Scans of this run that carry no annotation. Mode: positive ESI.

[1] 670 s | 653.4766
• 179.1461/12
• 190.1153/12
• 317.2108/38
• 318.2144/13
• 332.1396/13
• 337.2752/24
• 338.2744/14
• 373.2272/18
• 509.4499/12
• 559.9658/14
• 650.4662/21
• 650.5540/14
• 651.5414/14
• 653.4753/999

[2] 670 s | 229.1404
• 108.0424/82
• 118.9707/104
• 119.9710/89
• 124.0906/67
• 129.9634/79
• 147.0694/70
• 162.9966/70
• 163.9643/89
• 181.9753/101
• 186.9795/73
• 189.1122/79
• 190.0933/134
• 211.1240/70
• 229.1402/999

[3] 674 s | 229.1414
• 119.9730/76
• 121.0777/59
• 139.1120/73
• 149.0687/76
• 163.9629/160
• 181.9699/66
• 184.8837/108
• 186.9682/59
• 190.0945/128
• 204.9800/101
• 212.0592/52
• 229.1378/999

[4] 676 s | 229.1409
• 124.0451/50
• 146.1069/48
• 149.0671/149
• 161.0247/58
• 181.9758/44
• 184.8852/81
• 186.9931/79
• 189.1177/40
• 211.1246/46
• 229.1407/999

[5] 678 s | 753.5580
• 124.9992/35
• 146.9828/48
• 184.0730/999
• 185.0778/43
• 361.2751/79
• 362.2755/31
• 389.3045/43
• 392.2902/42
• 609.5273/56
• 613.5540/61
• 614.5489/26
• 750.5371/58
• 751.5598/47
• 753.5551/99

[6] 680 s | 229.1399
• 119.9768/65
• 120.9789/48
• 146.9580/108
• 148.0866/71
• 160.9517/48
• 162.1047/97
• 167.0623/37
• 180.0043/54
• 189.1093/60
• 211.1255/63
• 213.1131/68
• 229.1435/999

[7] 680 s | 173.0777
• 110.9765/69
• 126.9714/44
• 128.1046/48
• 130.0622/113
• 137.0962/44
• 141.9823/30
• 169.9504/60
• 173.0770/999

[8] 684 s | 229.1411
• 97.1017/50
• 107.0628/46
• 119.9742/130
• 148.0858/20
• 160.0494/20
• 163.9613/30
• 164.9626/44
• 177.9574/39
• 186.1039/32
• 190.1213/34
• 193.1634/71
• 229.1413/999

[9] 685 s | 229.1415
• 119.9628/63
• 145.9530/128
• 163.9681/63
• 170.0626/58
• 182.9710/53
• 186.9801/55
• 189.1133/53
• 189.1316/65
• 189.2124/35
• 200.1175/48
• 229.1391/999

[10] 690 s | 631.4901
• 175.1515/17
• 187.1567/20
• 207.1902/20
• 209.1841/24
• 319.2247/32
• 320.2339/27
• 369.2540/17
• 395.2383/17
• 547.9504/19
• 549.1851/20
• 558.6013/20
• 628.0785/21
• 629.4779/189
• 631.4897/999

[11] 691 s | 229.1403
• 145.9555/70
• 149.0713/80
• 160.0856/115
• 163.9599/144
• 164.9593/67
• 167.0595/102
• 168.0706/64
• 170.0953/89
• 186.9830/265
• 188.1143/61
• 189.1209/147
• 211.0886/77
• 229.1394/999

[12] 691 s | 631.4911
• 108.0846/15
• 172.0010/14
• 191.1754/16
• 226.0761/14
• 264.2726/14
• 319.2268/26
• 375.2577/36
• 585.4874/18
• 590.3806/23
• 613.4823/16
• 629.3305/29
• 629.3987/20
• 629.4778/171
• 631.4931/999

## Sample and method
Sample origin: Mus musculus
Instrument: maXis
Health: autism spectrum disorder model
Dataset: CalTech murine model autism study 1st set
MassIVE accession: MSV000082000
